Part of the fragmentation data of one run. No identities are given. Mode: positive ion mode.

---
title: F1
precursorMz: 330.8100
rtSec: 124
MZ: [86.0122,86.0484,96.9835,100.0314,104.0093,110.0284,113.0290,143.0455,143.0820,144.0849,145.0611,149.0249,156.0431,161.0415,167.0575,171.0442,185.0621,188.0410,195.0607,213.0730,214.0757,322.1377]
y: [46,46,9,8,9,40,9,38,95,8,31,29,100,7,14,44,11,17,15,72,9,11]

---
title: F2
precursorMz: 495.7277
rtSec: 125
MZ: [86.0120,86.0490,101.0267,143.0450,143.0820,145.0611,155.0477,156.0441,171.0447,171.0811,173.0597,185.0616,187.0784,189.0588,213.0724,244.1077,302.0979,327.1502,330.1396,357.1749,392.6618,446.1999]
y: [26,19,10,15,100,13,22,37,41,19,10,10,30,32,39,10,10,14,37,17,10,24]

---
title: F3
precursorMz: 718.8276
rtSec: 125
MZ: [70.0136,129.0268,169.0658,171.0458,244.1073,399.6642,414.1893,415.1921,448.1927,511.2478,512.2398,533.2302,533.7329,568.7520,617.2814,628.2693,654.7963,655.2989,655.8004,681.3221,682.3231,718.8280]
y: [13,11,14,15,77,13,60,13,26,73,25,22,12,12,16,23,100,73,29,71,27,98]

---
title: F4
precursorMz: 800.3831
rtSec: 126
MZ: [127.0471,155.0475,226.0944,242.1271,268.1095,339.1886,397.1621,454.1862,462.1771,541.2235,559.2341,560.2363,616.2574,617.2616,638.3154,639.3173,642.2740,643.2757,687.2966,725.3470,798.3663,800.3835]
y: [14,23,7,11,9,11,9,17,24,9,98,25,72,22,24,9,25,8,7,9,19,100]

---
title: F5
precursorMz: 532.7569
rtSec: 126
MZ: [86.0119,143.0458,143.0820,155.0475,159.0425,171.0448,173.0608,191.0742,226.0950,230.0905,244.1068,248.1027,272.1045,343.1479,344.1501,361.1599,361.6893,362.1632,446.7287,447.2319,497.2777]
y: [10,9,7,6,5,36,12,17,6,10,7,6,26,35,6,100,14,15,25,12,7]

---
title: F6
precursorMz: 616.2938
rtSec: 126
MZ: [86.0123,143.0458,155.0476,171.0451,171.0812,173.0241,177.0711,188.0733,203.1123,244.1434,246.0871,247.0887,256.1451,284.1426,301.1706,373.1969,374.2000,414.1541,414.2262,415.2292,499.2461,527.2416]
y: [11,14,9,79,9,16,11,9,13,37,9,11,32,45,25,100,20,20,85,12,14,16]

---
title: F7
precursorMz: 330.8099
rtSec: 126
MZ: [86.0124,86.0487,96.9827,100.0309,110.0291,113.0282,127.0488,129.0648,143.0457,143.0818,144.0855,145.0616,149.0248,156.0430,161.0415,167.0585,171.0455,185.0627,188.0420,195.0591,213.0727,322.1355]
y: [43,51,8,10,41,11,8,11,45,100,8,34,42,98,8,12,47,9,10,12,61,11]

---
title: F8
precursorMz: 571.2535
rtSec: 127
MZ: [70.0130,86.0125,127.0477,129.0629,155.0473,156.0519,171.0448,189.0579,247.0892,248.0921,250.0969,255.1233,268.1085,272.1040,286.1191,304.1156,312.1480,325.1348,417.1722,514.2294,515.2323,571.2585]
y: [20,9,100,9,88,11,19,12,58,11,11,10,23,10,9,11,8,20,43,32,10,74]

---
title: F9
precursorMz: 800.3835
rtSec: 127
MZ: [127.0476,155.0480,242.1272,268.1093,325.1348,339.1895,397.1606,454.1856,462.1762,541.2198,559.2332,560.2361,616.2575,617.2610,638.3144,639.3188,642.2750,687.2980,725.3480,782.3735,798.3701,800.3832]
y: [18,29,12,11,8,11,11,19,23,9,100,28,71,21,25,8,17,7,8,8,16,98]

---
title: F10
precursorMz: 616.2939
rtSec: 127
MZ: [86.0122,86.0492,127.0475,143.0452,155.0474,171.0454,173.0247,177.0726,203.1120,244.1437,246.0858,256.1448,284.1424,301.1704,373.1966,374.2002,414.1523,414.2261,415.2298,499.2479,527.2437,616.2957]
y: [11,9,9,15,12,82,17,9,12,34,11,27,45,22,100,23,18,80,14,12,16,10]

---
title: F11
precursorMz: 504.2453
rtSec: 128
MZ: [70.0131,86.0121,127.0474,129.0628,143.0454,155.0477,171.0456,189.0578,197.0756,214.1041,241.1075,244.1078,260.1045,261.1068,268.1089,326.1521,326.6547,357.1648,374.6815,375.1828,384.1873,481.2450]
y: [45,20,26,15,22,35,47,25,54,56,44,20,78,17,21,39,14,100,39,24,33,33]

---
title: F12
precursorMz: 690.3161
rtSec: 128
MZ: [70.0131,171.0456,187.0788,189.0570,268.1104,357.1644,358.1671,373.1968,399.6622,448.1937,454.2239,455.2261,512.2214,533.2319,533.7320,624.2963,625.3025,626.2840,626.7861,627.2849,628.2728,690.3194]
y: [17,32,100,16,17,54,17,20,19,31,88,27,20,16,19,67,22,99,76,29,27,63]

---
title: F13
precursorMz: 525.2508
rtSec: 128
MZ: [70.0133,86.0121,127.0474,141.0661,143.0456,155.0472,169.0658,171.0448,177.0717,189.0576,205.0553,226.0953,244.1069,268.1093,286.1227,301.1341,318.1145,319.1173,341.1786,369.1763,414.1898,511.2522]
y: [14,17,8,9,12,14,11,29,12,6,12,10,42,7,7,17,100,23,6,15,12,13]

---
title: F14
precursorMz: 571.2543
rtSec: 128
MZ: [70.0132,86.0125,127.0478,129.0635,143.0459,155.0473,156.0502,171.0454,189.0577,244.1075,247.0888,255.1235,268.1094,272.1037,286.1200,304.1175,312.1505,325.1362,399.1737,417.1710,514.2276,571.2622]
y: [21,12,100,13,9,83,8,28,19,9,42,15,25,12,16,13,12,14,11,36,21,78]

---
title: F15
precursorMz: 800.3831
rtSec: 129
MZ: [127.0478,155.0473,242.1270,268.1096,300.1023,325.1367,339.1894,397.1618,401.1568,454.1870,462.1764,541.2221,559.2339,560.2359,616.2577,617.2605,638.3152,639.3162,642.2744,725.3511,798.3690,800.3835]
y: [18,27,15,9,8,6,10,11,7,19,24,9,96,26,68,20,23,9,9,6,15,100]

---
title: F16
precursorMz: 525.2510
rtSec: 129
MZ: [70.0130,86.0123,120.0406,127.0470,141.0660,143.0454,155.0478,169.0656,171.0453,177.0709,205.0561,226.0952,244.1068,268.1095,286.1213,301.1328,318.1143,319.1176,369.1758,403.6860,414.1896,511.2526]
y: [12,14,5,6,9,11,15,10,26,12,10,7,40,6,5,16,100,28,15,6,13,11]

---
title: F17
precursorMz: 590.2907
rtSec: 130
MZ: [70.0133,115.0451,127.0472,155.0480,189.0576,226.0941,242.0916,259.1197,283.1213,284.1067,325.1362,343.1480,410.1571,414.2258,418.1848,509.2498,511.2841,517.7642,518.2606,518.7607,568.3075,590.2923]
y: [41,29,28,48,28,79,44,44,28,26,26,25,31,46,38,37,70,93,100,48,51,51]

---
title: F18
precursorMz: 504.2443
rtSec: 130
MZ: [70.0134,86.0129,127.0475,129.0639,155.0477,171.0450,189.0591,197.0749,214.1038,241.1071,244.1095,260.1032,268.1101,326.1505,342.1993,357.1645,358.1667,374.6791,375.1794,384.1862,481.2445,504.2467]
y: [59,28,26,24,34,55,25,56,42,35,24,100,24,33,18,98,18,47,22,44,25,19]

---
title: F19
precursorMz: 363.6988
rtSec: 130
MZ: [70.0135,84.0329,86.0123,86.0485,115.0453,127.0476,129.0638,143.0454,143.0819,147.0775,155.0478,171.0452,200.0758,226.1313,244.1436,245.1457,255.1247,283.1598,301.1706,302.1740,312.1487,329.1766]
y: [10,6,16,22,35,19,18,44,26,22,23,36,11,22,100,11,9,6,57,6,6,6]

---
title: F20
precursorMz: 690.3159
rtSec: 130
MZ: [155.0471,171.0447,187.0790,189.0585,244.1076,286.1230,318.1124,357.1643,373.1968,448.1942,454.2220,455.2268,511.2481,512.2294,618.8002,624.3010,625.3013,626.2856,626.7880,627.2966,628.2711,690.3200]
y: [24,35,92,22,21,20,24,73,25,29,78,22,22,24,19,65,26,100,55,21,33,57]

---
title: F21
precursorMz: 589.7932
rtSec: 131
MZ: [70.0132,115.0455,127.0478,155.0475,198.0963,226.0945,227.0804,242.0906,259.1200,283.1223,284.1062,370.1610,410.1588,414.2251,427.1861,509.2501,511.2827,517.7642,518.2617,518.7615,568.3068,589.7945]
y: [38,34,26,40,19,77,23,46,47,29,22,27,30,37,22,39,66,84,100,47,44,51]

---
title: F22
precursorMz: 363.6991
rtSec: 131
MZ: [70.0135,84.0328,86.0120,86.0485,115.0449,127.0475,129.0643,130.0472,143.0454,143.0821,147.0772,155.0477,171.0452,171.0817,200.0756,226.1311,244.1435,245.1474,255.1239,286.1232,301.1702,302.1732]
y: [10,7,13,19,45,17,18,5,46,22,20,15,31,5,11,23,100,11,5,6,58,8]

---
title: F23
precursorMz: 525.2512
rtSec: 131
MZ: [70.0127,86.0124,120.0402,127.0484,141.0654,143.0456,155.0475,169.0658,171.0451,177.0718,189.0585,205.0562,244.1074,301.1346,318.1144,319.1184,369.1767,414.1897,511.2512]
y: [8,11,8,5,6,11,8,4,29,11,4,13,21,6,100,24,10,7,7]

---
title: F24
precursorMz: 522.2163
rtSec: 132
MZ: [70.0131,86.0123,120.0405,143.0451,148.0252,171.0453,177.0717,189.0584,205.0558,244.1069,318.1140,319.1181,369.1765,511.2550]
y: [7,28,24,23,7,37,18,5,22,8,100,16,5,6]

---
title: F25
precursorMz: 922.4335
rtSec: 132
MZ: [242.0907,268.1091,318.1139,412.1717,414.1860,456.2021,491.2186,509.2299,511.2466,512.2505,568.2728,679.3071,681.3205,682.3221,778.3773,779.3824,780.3815,835.4009,847.4031,904.4235,920.4526,922.4358]
y: [4,5,3,6,4,4,4,12,45,13,5,7,14,5,57,23,5,4,4,3,6,100]

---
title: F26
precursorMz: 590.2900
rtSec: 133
MZ: [70.0131,115.0452,127.0475,155.0479,199.0804,226.0942,227.0791,242.0916,244.1438,259.1198,283.1218,284.1073,410.1582,414.2266,428.1722,509.2491,511.2839,517.7652,518.2590,518.7592,568.3076,590.2898]
y: [37,27,27,36,23,43,37,47,22,25,18,32,24,34,18,32,60,52,100,56,45,57]

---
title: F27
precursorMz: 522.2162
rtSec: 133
MZ: [86.0123,120.0405,143.0457,148.0253,171.0449,172.0485,177.0720,205.0563,300.1028,318.1149,319.1178]
y: [24,18,24,6,37,5,19,19,6,100,16]

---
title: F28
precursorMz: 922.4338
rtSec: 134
MZ: [242.0934,268.1094,394.1606,412.1740,414.1877,491.2219,509.2318,511.2473,512.2502,568.2738,622.2811,679.3057,681.3213,682.3257,778.3783,779.3815,780.3829,835.3998,847.3969,904.4213,920.4550,922.4359]
y: [4,4,3,6,4,4,11,44,10,3,3,7,13,4,49,22,5,3,4,3,5,100]

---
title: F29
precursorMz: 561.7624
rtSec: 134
MZ: [70.0133,127.0475,129.0637,155.0476,171.0451,189.0587,217.0937,260.1036,268.1096,318.1160,329.1414,330.1458,355.1557,357.1649,358.1676,383.6698,432.1979,432.6988,488.7250,499.2220,527.2425,561.7621]
y: [31,19,16,25,31,29,27,67,16,18,56,13,13,100,16,25,34,16,13,35,14,30]

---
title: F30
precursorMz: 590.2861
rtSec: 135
MZ: [70.0133,127.0477,155.0478,199.0807,227.0789,242.0914,244.1440,284.1063,325.1357,343.1481,371.1452,410.1589,414.2265,428.1706,509.2499,511.2836,518.2573,518.7584,519.2592,546.7686,568.3068,590.2871]
y: [26,21,29,40,43,42,16,43,17,22,22,18,26,22,21,46,100,60,20,17,32,55]

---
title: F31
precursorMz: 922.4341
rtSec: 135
MZ: [242.0910,268.1095,394.1622,412.1739,414.1897,491.2191,509.2318,510.2360,511.2472,512.2507,535.2494,568.2703,679.3085,681.3218,682.3247,778.3790,779.3818,780.3834,847.4034,904.4300,920.4543,922.4355]
y: [5,4,3,5,5,3,12,3,46,12,3,4,7,13,4,51,21,6,4,3,7,100]

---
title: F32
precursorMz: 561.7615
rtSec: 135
MZ: [70.0132,86.0126,127.0478,129.0639,155.0473,171.0450,189.0588,217.0939,260.1036,268.1102,318.1152,329.1427,355.1557,357.1645,358.1678,383.6687,384.1704,432.1974,432.6997,499.2230,527.2422,561.7623]
y: [27,12,19,12,25,27,18,18,70,19,13,55,13,100,22,27,14,40,19,35,18,38]

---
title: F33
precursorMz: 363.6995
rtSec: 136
MZ: [70.0131,84.0335,86.0120,86.0488,115.0453,127.0482,129.0643,143.0454,143.0813,147.0773,155.0474,171.0452,171.0825,200.0767,226.1311,244.1439,245.1467,255.1251,286.1199,301.1704,302.1727,329.1785]
y: [17,8,25,23,38,26,28,46,31,21,28,30,8,12,24,100,15,8,8,70,12,8]

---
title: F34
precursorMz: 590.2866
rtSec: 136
MZ: [70.0134,127.0477,155.0477,171.0450,199.0804,227.0786,242.0910,284.1059,313.1343,343.1475,371.1443,388.1731,410.1578,414.2260,428.1696,509.2493,511.2835,518.2569,518.7592,519.2593,568.3077,590.2871]
y: [29,25,36,19,41,52,71,44,21,21,21,68,18,28,21,20,50,100,57,19,34,49]

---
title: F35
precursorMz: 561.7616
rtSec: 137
MZ: [70.0133,127.0478,129.0633,155.0481,171.0453,189.0579,217.0934,260.1038,268.1099,299.1281,329.1428,355.1548,357.1643,358.1675,383.6686,384.1728,432.1974,432.6999,488.7247,499.2217,527.2410,561.7619]
y: [26,12,10,19,23,13,10,65,16,12,57,12,100,19,31,12,37,17,11,30,13,42]

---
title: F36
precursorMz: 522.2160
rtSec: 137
MZ: [70.0135,86.0122,120.0407,127.0478,129.0635,143.0456,148.0256,155.0477,171.0453,172.0488,177.0715,187.0426,189.0580,205.0559,300.1023,318.1146,319.1183]
y: [6,31,21,6,5,27,6,8,41,4,20,5,4,23,6,100,16]

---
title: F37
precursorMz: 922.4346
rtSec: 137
MZ: [242.0919,268.1097,286.1230,412.1760,414.1886,456.2067,491.2208,509.2324,510.2327,511.2478,512.2502,679.3075,681.3228,682.3250,778.3787,779.3814,780.3821,906.4391,918.4874,919.4922,920.4717,922.4348]
y: [6,6,4,4,7,4,4,11,4,47,13,6,15,6,56,24,7,7,9,13,7,100]

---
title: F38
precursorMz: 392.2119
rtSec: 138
MZ: [70.0131,84.0325,86.0124,86.0486,101.0267,115.0455,127.0479,129.0274,129.0637,143.0456,143.0822,147.0777,155.0478,171.0455,200.0755,226.1310,244.1436,245.1467,283.1584,286.1218,301.1707,302.1739]
y: [7,5,10,16,55,10,14,50,14,16,9,18,20,23,9,20,100,14,6,7,61,9]

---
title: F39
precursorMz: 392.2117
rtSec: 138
MZ: [70.0132,86.0122,86.0485,101.0267,115.0456,127.0475,129.0273,129.0636,143.0458,143.0820,147.0773,155.0477,171.0447,200.0756,226.1308,242.1282,244.1436,245.1458,283.1596,286.1216,301.1705,302.1740]
y: [7,9,19,55,9,13,51,14,17,10,20,23,25,9,20,5,100,14,7,7,60,9]

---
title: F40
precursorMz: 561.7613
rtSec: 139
MZ: [70.0130,127.0471,129.0635,147.0410,155.0468,171.0454,189.0577,260.1041,268.1117,315.1504,329.1422,357.1641,358.1686,369.1765,383.6675,403.6857,432.1963,432.6974,499.2220,527.2412,539.2563,561.7622]
y: [37,20,17,15,25,27,29,69,24,20,55,100,18,21,35,16,35,16,31,15,35,34]

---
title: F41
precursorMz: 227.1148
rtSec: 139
MZ: [67.9972,70.0122,71.9920,84.0322,86.0123,86.0496,94.0203,111.0495,114.0138,114.0505,124.0731,136.0749,143.0447,153.1036,158.0627,163.0904,170.0369,181.1046,182.0896,199.1158,200.1165,227.1153]
y: [26,11,10,9,73,27,7,6,38,34,8,43,16,36,6,5,37,21,6,34,7,100]

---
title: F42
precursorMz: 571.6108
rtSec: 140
MZ: [86.0122,129.0636,143.0456,145.0252,155.0478,171.0450,173.0608,187.0785,189.0581,204.1073,226.0941,242.0917,244.1081,283.1230,300.1026,398.1923,445.2337,506.2248,523.5921,523.9260,524.2598,568.3064]
y: [50,100,34,22,33,76,22,25,58,39,26,31,23,20,23,29,39,21,72,54,28,25]

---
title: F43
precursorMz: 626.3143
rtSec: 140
MZ: [70.0134,86.0121,127.0477,143.0818,155.0476,171.0449,189.0581,268.1095,286.1217,287.1245,343.1474,456.2023,457.2053,623.0326]
y: [4,4,4,5,12,30,28,12,100,14,11,75,18,8]

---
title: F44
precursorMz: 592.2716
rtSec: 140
MZ: [86.0123,120.0403,143.0455,147.0408,171.0450,177.0718,188.0744,214.0933,218.0889,242.0912,243.0939,275.1164,285.1378,299.1176,313.1348,314.1376,370.1613,388.1723,389.1749,418.2004,446.1951,489.2407]
y: [9,9,21,10,59,15,8,16,7,91,11,5,16,6,39,7,5,100,20,8,8,5]

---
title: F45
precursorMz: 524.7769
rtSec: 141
MZ: [70.0132,72.0294,86.0124,117.0610,127.0478,143.0454,155.0475,171.0449,187.0786,201.0957,211.0816,228.1106,244.1068,268.1100,285.1376,286.1220,318.1144,334.1664,357.1643,382.6966,383.1970,497.2788]
y: [18,18,23,34,45,21,50,45,45,21,28,56,22,17,20,24,100,22,63,80,34,22]

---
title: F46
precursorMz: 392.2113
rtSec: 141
MZ: [70.0128,86.0130,86.0484,101.0267,115.0457,120.0403,127.0485,129.0273,129.0641,143.0457,143.0818,147.0778,155.0478,171.0456,200.0767,226.1309,244.1432,245.0916,245.1462,283.1575,301.1704,302.1731]
y: [16,12,20,50,9,9,17,51,22,24,14,19,29,28,10,23,100,17,12,9,63,10]

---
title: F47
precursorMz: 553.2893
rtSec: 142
MZ: [101.0268,127.0477,129.0639,155.0478,157.0637,186.0581,245.0916,266.0935,285.1381,302.1183,329.1787,334.1660,342.1640,382.6962,383.1978,383.6989,466.2358,466.7352,475.2419,475.7424,497.2787,553.2938]
y: [36,18,76,23,44,20,28,12,31,20,13,18,24,100,46,11,35,22,21,14,23,14]

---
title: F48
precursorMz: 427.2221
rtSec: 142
MZ: [86.0124,86.0487,101.0267,129.0272,143.0456,143.0819,155.0474,171.0452,172.0480,175.0884,212.1133,255.1239,256.1441,272.1530,284.1427,285.1416,312.1508,329.1794,363.1895,363.6909,382.1970,425.2060]
y: [27,10,14,6,40,5,5,100,9,8,6,24,12,5,20,6,15,11,47,21,5,40]

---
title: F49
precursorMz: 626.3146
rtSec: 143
MZ: [70.0135,86.0125,127.0480,143.0453,143.0819,155.0475,171.0451,189.0582,268.1098,286.1218,287.1252,343.1483,410.2308,456.2026,457.2057,623.0338]
y: [4,5,6,5,6,13,29,26,13,100,14,11,4,76,18,14]

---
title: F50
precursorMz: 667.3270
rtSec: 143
MZ: [101.0265,127.0478,129.0639,155.0473,157.0638,187.0789,242.0920,242.1271,244.1070,285.1375,342.1636,357.1645,358.1667,382.6961,383.1968,466.2357,475.2406,475.7411,553.2899,553.7874,554.2897,667.3309]
y: [7,17,14,19,12,26,7,13,9,10,9,100,12,26,12,9,11,7,21,17,11,44]

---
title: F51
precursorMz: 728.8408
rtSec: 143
MZ: [155.0479,171.0451,189.0583,190.0605,242.1257,244.1070,286.1219,315.1503,318.1139,339.1529,357.1642,412.2094,414.1895,415.1912,456.2026,485.2292,486.2314,656.8115,657.3136,725.3522,726.3801,728.8393]
y: [13,13,100,10,10,17,10,12,14,15,12,11,89,22,10,49,14,14,8,10,71,10]

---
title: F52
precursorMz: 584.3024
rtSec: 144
MZ: [70.0131,86.0121,127.0476,141.0657,143.0452,143.0819,155.0477,169.0655,171.0450,226.0946,244.1070,245.1096,268.1097,301.1340,311.1555,339.1524,340.1555,414.1896,415.1930]
y: [5,5,5,6,6,6,12,12,24,9,69,9,12,20,10,22,4,100,23]

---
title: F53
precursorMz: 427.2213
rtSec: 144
MZ: [86.0123,86.0484,101.0267,129.0276,143.0455,143.0824,145.0613,155.0475,171.0449,172.0481,175.0879,185.0636,212.1135,255.1246,256.1439,284.1422,285.1427,312.1514,329.1790,363.1896,363.6916,425.2063]
y: [27,13,14,7,38,13,6,10,100,11,6,6,6,21,10,19,7,14,11,44,16,37]

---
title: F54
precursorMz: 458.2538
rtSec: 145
MZ: [86.0124,86.0488,116.0296,157.0639,171.0449,173.0610,189.0583,190.0615,286.1218]
y: [15,13,4,9,6,8,100,9,8]

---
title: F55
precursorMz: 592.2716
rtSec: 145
MZ: [86.0125,120.0403,127.0484,143.0452,147.0411,155.0474,171.0452,177.0719,188.0741,189.0582,214.0932,218.0881,242.0915,243.0935,285.1377,286.1226,313.1351,314.1385,318.1179,388.1722,389.1757,418.2002]
y: [15,14,8,27,13,10,72,19,10,16,17,8,96,13,17,7,41,8,10,100,19,9]

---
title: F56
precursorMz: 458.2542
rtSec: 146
MZ: [86.0124,86.0485,116.0293,127.0475,143.0456,155.0477,157.0637,159.0796,171.0452,173.0614,189.0583,190.0612,215.1140,286.1221]
y: [16,13,5,9,5,10,8,5,8,9,100,9,8,10]

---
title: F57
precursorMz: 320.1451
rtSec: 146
MZ: [70.0131,71.0172,84.0329,86.0126,110.0273,120.0403,127.0479,128.0515,136.0383,143.0454,154.0374,155.0475,156.0477,166.0530,171.0444,173.0609,263.1189,264.1234]
y: [77,5,5,5,5,36,100,5,5,6,4,27,4,4,6,17,42,5]

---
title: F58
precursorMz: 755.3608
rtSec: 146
MZ: [155.0476,171.0450,268.1088,318.1142,410.2315,415.1736,416.1768,438.2251,472.1969,585.2501,586.2528,587.2549,755.3605]
y: [5,16,8,13,5,73,16,4,8,100,32,6,17]

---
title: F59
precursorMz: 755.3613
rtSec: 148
MZ: [155.0478,171.0452,268.1095,318.1142,410.2315,415.1737,416.1767,438.2253,472.1982,585.2506,586.2535,587.2557,755.3626]
y: [6,17,8,15,5,77,16,4,8,100,31,6,18]

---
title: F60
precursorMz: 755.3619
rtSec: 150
MZ: [86.0126,127.0478,155.0473,171.0453,187.0786,189.0582,244.1070,260.1039,268.1098,318.1143,325.1372,357.1645,410.2312,415.1737,416.1764,438.2248,472.1986,585.2509,586.2530,587.2567,753.3819,755.3680]
y: [6,6,11,25,10,10,8,17,12,15,5,28,6,78,16,5,8,100,32,6,6,16]

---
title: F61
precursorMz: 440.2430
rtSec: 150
MZ: [70.0131,86.0483,116.0299,127.0476,128.0508,143.0823,155.0477,156.0502,171.0451,173.0611,183.1196,215.1132,240.1481,250.1343,268.1468,325.1719,440.2427]
y: [14,6,13,72,5,5,100,9,6,30,14,6,9,8,8,10,4]

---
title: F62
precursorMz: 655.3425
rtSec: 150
MZ: [155.0475,169.0655,171.0452,208.0822,217.0929,226.0945,268.1096,311.1550,314.1554,315.1522,316.1551,322.1616,339.1530,339.1884,357.1639,372.1765,396.1778,485.2303,486.2332,634.3568,652.3661,655.3425]
y: [8,10,15,5,10,10,10,10,36,38,6,5,21,7,7,10,10,100,26,7,7,9]

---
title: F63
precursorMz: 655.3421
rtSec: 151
MZ: [155.0477,169.0655,171.0455,208.0822,217.0936,226.0942,268.1097,311.1561,314.1559,315.1530,316.1553,321.1771,322.1619,339.1531,339.1885,372.1772,396.1782,485.2309,486.2332,634.3560,652.3696,655.3427]
y: [10,12,19,11,23,13,11,13,72,46,8,7,11,24,14,10,12,100,24,14,12,7]

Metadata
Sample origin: Paenibacillus peoriae
Acquired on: impact HD
Medium: DSMZ medium 514
Strain: DSM 8320
Extract: methanol
Setting: growth temperature 30 C
Dataset: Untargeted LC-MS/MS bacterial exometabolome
